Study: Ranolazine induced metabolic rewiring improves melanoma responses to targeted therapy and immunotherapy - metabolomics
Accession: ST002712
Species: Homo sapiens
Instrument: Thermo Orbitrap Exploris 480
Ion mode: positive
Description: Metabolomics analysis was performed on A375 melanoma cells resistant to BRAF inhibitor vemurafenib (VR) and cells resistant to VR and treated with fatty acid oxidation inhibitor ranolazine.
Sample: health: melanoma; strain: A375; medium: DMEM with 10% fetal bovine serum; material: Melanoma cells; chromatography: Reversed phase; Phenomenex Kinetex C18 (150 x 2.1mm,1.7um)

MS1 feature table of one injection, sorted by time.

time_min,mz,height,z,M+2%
1.92,383.168,6.1e4,-,-
1.93,331.209,3.9e5,-,-
1.93,172.956,2.4e5,-,-
1.93,269.139,1.9e5,-,-
1.93,211.133,1.6e5,-,-
1.93,314.269,1.0e5,-,-
1.93,315.264,9.3e4,-,-
1.93,326.254,8.8e4,-,-
1.93,174.953,8.8e4,-,-
1.93,276.144,6.2e4,-,-
1.93,281.100,5.0e4,-,-
1.93,309.227,4.1e5,1,-
1.93,251.125,1.4e5,-,-
1.93,142.123,1.3e5,-,-
1.93,371.240,1.2e5,-,-
1.93,279.157,1.2e5,-,-
1.93,397.126,9.0e4,-,-
1.93,195.138,8.9e4,-,-
1.93,246.170,8.6e4,-,-
1.93,331.248,8.1e4,-,-
1.93,325.162,7.5e4,-,-
1.93,202.144,6.2e4,-,-
1.93,423.199,6.0e4,-,-
1.93,392.170,5.5e4,-,-
1.93,127.112,4.8e5,-,-
1.93,302.269,2.6e5,-,-
1.93,145.122,2.0e5,-,-
1.93,274.201,1.0e5,-,-
1.93,313.237,9.3e4,-,-
1.93,140.068,9.0e4,-,-
1.93,239.089,8.5e4,-,-
1.93,347.231,7.0e4,-,-
1.93,403.250,6.9e4,-,-
1.93,207.099,6.6e4,-,-
1.93,101.096,6.3e4,-,-
1.93,193.122,6.1e4,-,-
1.94,109.101,8.9e5,1,-
1.94,212.165,5.4e5,-,-
1.94,230.175,3.9e5,-,-
1.94,107.070,3.9e5,-,-
1.94,334.295,2.1e5,-,-
1.94,252.157,1.8e5,-,-
1.94,89.060,1.7e5,-,-
1.94,257.137,1.2e5,-,-
1.94,332.171,1.1e5,-,-
1.94,111.081,8.7e4,-,-
1.94,177.127,8.4e4,-,-
1.94,180.159,7.9e4,-,-
1.94,265.141,5.4e4,-,-
1.94,235.154,5.2e4,-,-
1.94,155.993,5.1e4,-,-
1.94,369.189,4.8e4,-,-
1.94,367.209,9.1e5,1,-
1.94,85.076,3.7e5,-,-
1.94,207.159,2.1e5,-,-
1.94,337.126,6.7e4,-,-
1.95,211.169,4.6e5,-,-
1.95,327.217,4.5e5,1,-
1.95,251.162,4.4e5,-,-
1.95,349.259,2.2e5,-,-
1.95,283.151,1.8e5,-,-
1.95,243.159,1.2e5,-,-
1.95,452.314,1.1e5,-,-
1.95,193.159,1.1e5,-,-
1.95,329.193,7.5e4,-,-
1.95,409.183,6.4e4,-,-
1.95,227.201,4.9e4,-,-
1.95,437.215,4.8e4,-,-
1.95,381.188,1.4e5,-,-
1.95,376.233,1.2e5,-,-
1.95,619.361,7.7e4,-,-
1.95,439.230,7.2e4,-,-
1.95,441.210,7.2e4,-,-
1.95,242.175,7.0e4,-,-
1.95,401.217,7.0e4,-,-
1.95,179.064,6.5e4,-,-
1.95,110.023,5.8e4,-,-
1.96,233.078,2.4e5,-,-
1.96,528.180,2.3e5,-,-
1.96,143.107,1.3e5,-,-
1.96,287.185,9.9e4,-,-
1.96,244.154,8.6e4,-,-
1.96,153.127,8.4e4,-,-
1.96,112.520,8.1e4,-,-
1.96,269.175,7.4e4,-,-
1.96,341.195,6.7e4,-,-
1.96,225.196,5.8e4,-,-
1.96,183.078,8.4e5,-,-
1.96,413.266,1.9e5,-,-
1.96,197.117,8.5e4,-,-
1.96,111.968,7.8e4,-,-
1.96,268.063,7.7e4,-,-
1.96,307.151,7.0e4,-,-
1.97,182.985,9.9e5,-,-
1.97,216.196,4.6e5,-,-
1.97,176.071,2.1e5,-,-
1.97,129.127,1.9e5,-,-
1.97,494.361,1.6e5,-,-
1.97,237.149,1.0e5,-,-
1.97,438.298,8.8e4,-,-
1.97,155.047,6.1e4,-,-
1.97,290.269,7.0e5,1,-
1.97,433.186,6.6e5,1,-
1.97,335.106,6.1e5,-,-
1.97,160.043,3.2e5,-,-
1.97,480.345,2.9e5,1,-
1.97,420.764,2.5e5,-,-
1.97,301.285,2.3e5,-,-
1.97,239.113,2.2e5,-,-
1.97,471.142,2.1e5,-,-
1.97,687.216,2.1e5,1,-
1.97,119.014,2.0e5,-,-
1.97,345.154,1.8e5,-,-
1.97,329.280,1.6e5,-,-
1.97,526.314,1.5e5,-,-
1.97,528.309,1.4e5,-,-
1.97,222.146,1.3e5,-,-
1.97,318.300,1.2e5,-,-
1.97,323.146,1.2e5,-,-
1.97,357.088,1.1e5,-,-
1.97,241.144,1.1e5,-,-
1.97,187.126,9.8e4,-,-
1.97,411.740,7.6e4,-,-
1.97,155.992,7.5e4,-,-
1.97,285.170,6.4e4,-,-
1.97,111.117,5.6e4,-,-
1.97,213.185,5.1e4,-,-
1.98,200.165,4.8e5,-,-
1.98,318.191,1.8e5,-,-
1.98,99.014,1.8e5,-,-
1.98,408.324,1.7e5,-,-
1.98,258.206,1.6e5,-,-
1.98,415.233,1.6e5,-,-
1.98,634.408,9.8e4,-,-
1.98,415.763,7.2e4,-,-
1.98,152.016,6.7e4,-,-
1.98,413.756,6.5e4,-,-
1.98,279.232,5.9e4,-,-
1.98,311.185,5.8e4,-,-
1.98,500.277,5.6e4,-,-
1.98,141.995,5.5e4,-,-
1.98,496.340,6.9e5,1,-
1.98,266.173,6.7e5,-,-
1.98,414.333,3.1e5,-,-
1.98,90.008,2.7e5,-,-
1.98,367.269,1.3e5,-,-
1.98,384.296,1.3e5,-,-
1.98,221.154,8.0e4,-,-
1.98,717.527,7.2e4,-,-
1.98,508.340,6.5e4,-,-
1.98,108.023,6.4e4,-,-
1.98,610.184,5.8e4,-,-
1.98,253.180,5.7e4,-,-
1.98,357.301,4.7e4,-,-
1.98,186.222,7.8e5,1,-
1.98,502.293,2.5e5,1,-
1.98,367.173,2.4e5,-,-
1.98,195.993,2.3e5,-,-
1.98,362.217,2.1e5,-,-
1.98,369.264,2.1e5,-,-
1.98,132.531,1.3e5,-,-
1.98,181.122,1.2e5,-,-
1.98,809.587,1.1e5,-,-
1.98,389.251,9.9e4,-,-
1.98,135.081,9.9e4,-,-
1.98,198.185,8.3e4,-,-
1.98,207.124,8.3e4,-,-
1.98,203.091,7.3e4,-,-
1.98,832.584,7.1e4,-,-
1.98,346.222,5.9e4,-,-
1.98,277.141,5.7e4,-,-
1.98,674.512,5.5e4,-,-
1.99,422.311,8.1e5,1,-
1.99,171.149,4.8e5,-,-
1.99,334.295,3.0e5,-,-
1.99,88.509,2.4e5,-,-
1.99,526.293,1.9e5,-,-
1.99,443.241,1.6e5,-,-
1.99,87.081,1.2e5,-,-
1.99,327.180,1.1e5,-,-
1.99,239.128,9.6e4,-,-
1.99,69.045,9.5e4,-,-
1.99,253.144,8.6e4,-,-
1.99,838.630,6.9e4,-,-
1.99,407.756,6.2e5,2,-
1.99,254.248,5.1e5,1,-
1.99,151.112,2.8e5,-,-
1.99,415.261,1.7e5,-,-
1.99,421.265,1.7e5,-,-
1.99,297.168,1.1e5,-,-
1.99,126.972,1.1e5,-,-
1.99,205.017,1.1e5,-,-
1.99,250.619,9.6e4,-,-
1.99,770.561,9.0e4,-,-
1.99,834.601,8.0e4,-,-
1.99,155.994,7.8e4,-,-
1.99,183.022,7.6e4,-,-
1.99,738.543,7.2e4,-,-
1.99,752.522,7.1e4,-,-
1.99,184.073,6.9e4,-,-
